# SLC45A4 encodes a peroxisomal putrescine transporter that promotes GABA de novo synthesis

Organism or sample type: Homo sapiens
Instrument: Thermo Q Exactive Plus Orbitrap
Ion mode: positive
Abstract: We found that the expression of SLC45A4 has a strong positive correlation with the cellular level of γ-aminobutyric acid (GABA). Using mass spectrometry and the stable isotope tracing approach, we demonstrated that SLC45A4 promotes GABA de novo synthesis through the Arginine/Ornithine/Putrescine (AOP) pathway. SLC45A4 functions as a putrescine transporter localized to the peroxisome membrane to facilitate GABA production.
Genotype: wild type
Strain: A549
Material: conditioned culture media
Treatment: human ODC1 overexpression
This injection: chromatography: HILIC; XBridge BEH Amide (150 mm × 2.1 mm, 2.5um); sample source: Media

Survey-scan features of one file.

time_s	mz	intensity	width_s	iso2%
991	247.034	3.8e4	12	-
992	141.091	4.9e4	106	-
992	606.369	4.7e4	3	-
992	214.984	4.6e4	21	-
992	473.301	4.1e4	3	-
992	181.134	4.0e4	6	-
992	139.988	4.5e4	57	-
992	365.136	4.3e4	4	-
993	194.147	5.5e4	42	-
993	166.052	4.7e4	9	-
993	281.048	3.9e4	8	-
993	103.051	5.1e4	115	-
994	161.081	1.1e5	380	-
994	95.086	5.5e4	108	-
994	503.330	5.2e4	26	-
994	139.075	4.8e4	45	-
994	376.211	4.7e4	3	-
994	228.159	4.2e4	6	-
994	193.107	1.3e5	417	-
994	111.081	8.2e4	137	-
994	181.122	4.8e4	3	-
994	125.032	4.4e4	24	-
994	181.170	4.4e4	11	-
994	167.118	4.3e4	9	-
994	240.108	4.1e4	4	-
994	126.066	3.9e4	3	-
995	437.792	4.0e4	5	-
995	197.128	4.9e4	38	-
996	207.159	4.3e4	25	-
996	280.175	4.9e4	23	-
996	216.123	4.6e4	40	-
996	414.270	4.5e4	14	-
996	256.263	4.1e4	8	-
996	272.258	4.0e4	47	-
996	327.201	3.9e4	6	-
996	281.159	4.1e4	13	-
996	252.189	4.0e4	3	-
996	213.148	3.9e4	6	-
997	272.170	1.8e5	219	-
997	302.269	5.1e4	105	-
997	244.166	4.1e4	10	-
997	139.135	4.0e4	4	-
997	187.144	3.9e4	13	-
998	156.102	7.1e4	320	-
998	195.113	6.9e4	4	-
998	255.206	4.4e4	9	-
998	124.039	3.9e4	5	-
998	247.034	4.3e4	17	-
998	126.055	4.0e4	7	-
998	213.160	4.1e4	29	-
999	217.118	5.8e4	128	-
999	276.196	4.7e4	34	-
999	250.057	4.3e4	5	-
999	200.023	4.1e4	5	-
999	210.113	6.6e4	169	-
999	288.253	4.0e4	9	-
1000	230.175	6.6e4	184	-
1000	207.086	4.9e4	139	-
1000	237.164	4.1e4	11	-
1000	190.107	4.2e4	11	-
1000	428.037	4.0e4	5	-
1001	86.061	1.5e5	171	-
1001	240.152	9.0e4	224	-
1001	172.097	8.5e4	344	-
1001	171.113	4.3e4	7	-
1001	194.139	4.1e4	18	-
1001	197.089	4.0e4	3	-
1001	160.062	3.8e4	2	-
1001	97.040	1.6e5	577	-
1002	178.986	5.5e4	53	-
1003	222.149	4.1e4	3	-
1003	152.100	2.2e5	619	-
1003	254.123	1.3e5	490	-
1003	168.066	4.5e4	16	-
1003	143.082	4.2e4	20	-
1004	237.164	4.6e4	51	-
1004	218.139	4.5e4	38	-
1004	112.076	6.2e4	210	-
1004	183.062	3.9e4	3	-
1004	123.117	4.3e4	16	-
1005	206.102	4.1e4	4	-
1006	220.925	1.9e5	137	-
1006	120.102	4.0e4	9	-
1006	276.196	4.0e4	6	-
1007	429.275	4.7e4	5	-
1008	205.143	6.0e4	501	-
1008	153.091	6.9e4	152	-
1008	473.301	4.7e4	6	-
1008	201.123	4.0e4	22	-
1008	153.103	4.5e4	4	-
1009	172.133	8.5e4	167	-
1009	193.118	5.6e4	133	-
1009	200.023	4.0e4	6	-
1009	190.107	3.9e4	4	-
1010	219.134	1.7e5	561	-
1010	214.144	7.4e4	177	-
1010	328.145	6.8e4	146	-
1010	109.102	5.2e4	156	-
1010	240.990	4.3e4	12	-
1010	212.128	4.2e4	16	-
1010	227.089	3.9e4	2	-
1010	244.166	4.5e4	9	-
1010	205.107	4.4e4	30	-
1010	207.159	4.1e4	5	-
1010	222.149	3.9e4	4	-
1010	158.081	5.8e4	150	-
1010	256.263	4.5e4	15	-
1010	181.122	4.1e4	9	-
1011	341.252	1.1e5	155	-
1011	97.065	6.5e4	171	-
1011	227.175	4.8e4	91	-
1011	183.113	4.1e4	14	-
1011	211.096	7.7e4	9	-
1011	155.107	6.2e4	176	-
1011	112.112	5.2e4	146	-
1011	181.170	4.3e4	8	-
1011	184.097	4.2e4	8	-
1011	460.312	1.1e5	169	-
1011	376.211	5.0e4	40	-
1011	211.133	4.8e4	48	-
1011	429.275	4.6e4	4	-
1011	170.137	4.5e4	18	-
1013	203.053	5.0e4	40	-
1013	99.081	4.0e4	17	-
1013	278.211	3.9e4	12	-
1013	365.106	3.9e4	4	-
1014	606.370	4.0e4	6	-
1014	87.067	4.2e4	2	-
1014	182.139	4.6e4	16	-
1014	327.201	4.0e4	9	-
1014	392.288	3.9e4	2	-
1015	259.115	4.4e4	38	-
1015	448.276	4.4e4	3	-
1015	124.040	4.0e4	8	-
1015	89.071	1.6e5	675	-
1015	283.175	1.6e5	609	-
1015	244.191	1.5e5	224	-
1015	107.071	1.4e5	335	-
1015	242.175	1.3e5	171	-
1015	150.113	5.2e4	75	-
1015	302.196	4.6e4	42	-
1015	207.159	4.3e4	6	-
1015	228.159	4.1e4	8	-
1015	222.170	4.1e4	1	-
1015	280.162	1.6e5	188	-
1015	178.107	9.4e4	366	-
1015	238.092	6.8e4	149	-
1015	354.264	5.5e4	266	-
1015	200.988	5.2e4	91	-
1015	276.196	4.7e4	5	-
1015	216.123	4.3e4	17	-
1015	158.096	4.0e4	3	-
1016	451.288	5.2e4	20	-
1017	95.145	6.1e4	35	-
1017	96.056	5.4e4	636	-
1017	184.097	4.2e4	8	-
1017	168.066	4.1e4	1	-
1017	202.144	7.3e4	351	-
1017	268.175	4.5e4	7	-
1017	196.133	4.1e4	5	-
1017	214.180	4.1e4	6	-
1018	414.270	4.2e4	2	-
1018	171.113	4.1e4	4	-
1018	178.986	4.1e4	17	-
1018	170.137	4.2e4	34	-
1019	198.113	5.5e4	212	-
1019	256.263	4.1e4	3	-
1019	606.369	4.0e4	11	-
1019	247.034	3.9e4	6	-
1019	223.154	1.3e5	325	-
1019	110.060	7.9e4	834	-
1019	211.096	6.7e4	4	-
1019	433.284	4.4e4	22	-
1020	218.110	4.2e4	4	-
1020	182.081	4.5e4	19	-
1020	77.113	4.5e4	20	-
1020	437.792	3.9e4	5	-
1021	107.967	3.9e4	2	-
1021	178.022	1.4e5	134	-
1021	206.129	3.9e4	9	-
1021	241.105	4.7e4	74	-
1021	181.134	4.2e4	5	-
1022	124.040	4.1e4	16	-
1022	171.113	4.2e4	12	-
1022	123.117	4.1e4	4	-
1022	231.084	4.1e4	12	-
1022	213.160	4.6e4	70	-
1023	78.119	7.8e4	39	-
1023	211.096	6.3e4	4	-
1023	202.107	4.5e4	24	-
1023	120.102	4.2e4	12	-
1023	144.066	3.9e4	5	-
1023	392.288	3.8e4	4	-
1024	370.244	5.8e4	171	-
1024	399.249	4.8e4	48	-
1024	186.149	4.0e4	12	-
1024	266.123	3.9e4	12	-
1024	355.233	7.0e4	159	-
1024	451.288	5.0e4	19	-
1024	327.201	4.7e4	6	-
1024	190.107	4.1e4	6	-
1024	87.067	4.1e4	23	-
1024	446.260	3.8e4	4	-
1025	247.034	3.9e4	7	-
1025	211.133	4.2e4	14	-
1026	201.073	5.0e4	145	-
1026	211.096	5.9e4	6	-
1026	142.939	5.1e4	70	-
1026	429.275	4.4e4	3	-
1027	164.930	1.7e5	165	-
1027	139.988	4.4e4	20	-
1027	176.092	3.8e4	4	-
1028	111.067	3.9e4	6	-
1028	180.159	3.8e4	7	-
1028	316.197	1.8e5	170	-
1028	282.118	5.6e4	388	-
1028	125.032	5.5e4	72	-
1028	187.144	4.3e4	5	-
1028	415.779	3.9e4	4	-
1029	360.223	1.3e5	165	-
1029	197.121	1.0e5	615	-
1029	144.927	7.3e4	78	-
1029	182.139	4.3e4	16	-
1029	252.189	3.9e4	22	-
1030	201.123	4.0e4	5	-
1030	724.469	4.5e4	17	-
1030	134.118	4.4e4	20	-
1030	184.097	4.0e4	14	-
1030	196.133	4.0e4	4	-
1031	606.369	4.0e4	2	-
1031	233.099	3.9e4	5	-
1031	211.096	5.8e4	5	-
1031	218.139	4.1e4	9	-
1032	131.082	4.8e4	114	-
1032	169.126	1.1e5	561	-
1032	222.170	4.3e4	11	-
1032	219.110	3.9e4	14	-
1033	272.258	4.0e4	18	-
1033	256.263	3.9e4	12	-
1033	415.779	3.9e4	2	-
1033	107.967	3.8e4	8	-
1034	211.096	6.5e4	4	-
1034	503.330	5.3e4	17	-
1034	100.087	4.2e4	2	-
1034	327.201	4.0e4	9	-
1035	151.087	4.0e4	4	-
1035	246.170	3.9e4	6	-
1035	162.112	3.9e4	5	-
1037	186.995	4.8e4	59	-
1037	193.122	4.1e4	2	-
1037	393.265	9.5e4	64	-
1038	415.278	9.3e4	118	-
1038	459.304	8.1e4	73	-
1038	211.096	5.5e4	4	-
1038	183.062	4.3e4	12	-
1038	280.175	4.1e4	28	-
1038	473.301	4.2e4	4	-
1038	206.129	3.9e4	6	-
1040	376.211	3.8e4	2	-
1041	481.317	6.7e4	192	-
1041	191.103	4.3e4	10	-
1041	211.096	5.9e4	4	-
1041	446.260	4.8e4	7	-
1041	207.159	4.5e4	16	-
1041	437.792	4.0e4	9	-
1041	194.139	4.0e4	32	-
1041	212.128	3.9e4	2	-
1041	119.082	5.9e4	95	-
1041	429.275	4.7e4	14	-
1041	224.121	4.1e4	4	-
1042	389.257	6.3e4	354	-
1042	197.089	5.3e4	71	-
1042	448.276	4.6e4	9	-
1042	222.170	4.4e4	28	-
1042	233.099	4.3e4	14	-
1042	197.128	4.2e4	28	-
1042	203.053	4.2e4	5	-
1043	416.286	9.0e4	212	-
1043	371.252	6.5e4	105	-
1043	724.469	4.2e4	9	-
1043	231.084	4.1e4	24	-
1043	159.076	3.9e4	5	-
1043	246.170	3.9e4	5	-
1043	302.196	3.9e4	14	-
1043	139.075	4.3e4	7	-
1043	166.052	4.2e4	25	-
1043	255.120	4.7e4	46	-
1043	141.066	4.1e4	5	-
1044	420.279	5.1e4	17	-
1045	211.096	4.8e4	5	-
1045	139.988	4.0e4	8	-
1045	261.131	3.8e4	6	-
1045	147.169	4.4e4	52	-
1045	451.288	4.2e4	4	-
1045	285.174	3.8e4	4	-
1046	224.121	4.2e4	6	-
1046	120.102	4.1e4	41	-
1046	266.123	3.9e4	6	-
1047	124.039	4.3e4	22	-
1047	171.113	4.0e4	6	-
1048	84.045	3.9e4	31	-
1048	211.096	5.0e4	7	-
1048	446.260	4.0e4	3	-
1048	520.333	8.0e4	214	-
1048	206.027	5.7e4	94	-
1048	143.082	4.1e4	31	-
1049	504.338	1.1e5	216	-
1049	414.270	4.4e4	30	-
1049	407.262	4.3e4	5	-
1049	199.046	4.2e4	17	-
1049	433.284	4.2e4	39	-
1049	437.793	3.8e4	2	-
1049	227.139	1.3e5	257	-
1049	222.006	4.3e4	5	-
1049	153.103	4.0e4	4	-
1050	144.066	3.9e4	20	-
1051	89.054	4.0e4	24	-
1051	184.889	4.0e4	18	-
1051	173.129	3.8e4	12	-
1052	247.004	6.2e4	83	-
1052	205.107	4.2e4	41	-
1052	228.144	9.8e4	171	-
1052	399.249	4.4e4	11	-
1052	592.390	9.2e4	188	-
1052	680.442	6.5e4	170	-
1053	226.165	4.8e4	185	-
1053	451.288	4.3e4	4	-
1053	166.052	4.3e4	14	-
1054	151.087	4.4e4	13	-
1054	211.095	5.2e4	7	-
1054	429.275	5.2e4	14	-
1054	213.153	6.5e4	458	-
1055	200.023	4.8e4	56	-
1056	114.055	3.9e4	15	-
1056	186.149	4.0e4	5	-
1056	199.046	3.9e4	17	-
1058	246.170	4.0e4	5	-
1058	228.159	3.9e4	5	-
1058	106.050	3.9e4	4	-
1058	134.118	4.2e4	24	-
1058	183.113	4.2e4	6	-
1059	301.205	1.0e5	360	-
1059	404.249	7.4e4	156	-
1059	503.330	4.9e4	20	-
1059	259.115	4.5e4	21	-
1059	141.091	4.4e4	15	-
1059	302.196	3.8e4	14	-
1059	116.090	8.2e4	74	-
1059	244.166	6.0e4	65	-
1059	267.120	6.0e4	146	-
1059	280.175	4.1e4	8	-
1059	202.107	4.0e4	19	-
1059	376.211	3.9e4	3	-
1059	476.307	1.2e5	351	-
1060	203.053	4.3e4	6	-
1060	451.288	4.3e4	6	-
1060	100.087	4.1e4	28	-
1061	199.169	3.9e4	3	-
1062	187.144	3.9e4	2	-
1062	178.986	3.9e4	15	-
1062	257.179	9.6e4	391	-
1062	191.103	4.1e4	2	-
1062	103.051	4.1e4	11	-
1063	218.139	3.9e4	4	-
1063	724.468	4.3e4	12	-
1064	224.121	3.9e4	4	-
1064	636.416	8.0e4	177	-
1064	179.128	4.9e4	30	-
1066	99.081	4.4e4	42	-
1066	207.086	4.0e4	10	-
1066	117.066	4.1e4	7	-
1066	181.122	3.9e4	13	-
1066	548.364	1.0e5	166	-
1066	304.285	1.0e5	28	-
1066	211.096	7.3e4	28	-
1066	272.258	4.6e4	161	-
1066	233.099	4.5e4	70	-
1066	399.178	4.4e4	5	-
1067	228.150	6.2e4	38	-
1067	606.369	4.6e4	4	-
1067	280.175	4.2e4	1	-
1067	212.128	4.1e4	4	-
1067	327.201	3.9e4	4	-
1067	318.264	5.5e4	170	-
1067	302.269	5.6e4	30	-
1068	255.206	4.6e4	8	-
1068	141.091	4.2e4	16	-
1068	214.180	4.5e4	39	-
1069	288.253	4.1e4	15	-
1070	226.180	1.8e5	337	-
1070	284.295	4.8e4	10	-
1070	123.117	4.4e4	39	-
1070	264.253	7.1e4	41	-
1070	247.227	7.0e4	37	-
1070	197.128	4.4e4	52	-
1070	250.179	4.1e4	11	-
1071	130.123	4.6e4	2	-
1071	180.159	4.4e4	77	-
1072	227.175	5.3e4	51	-
1072	186.185	3.8e4	5	-
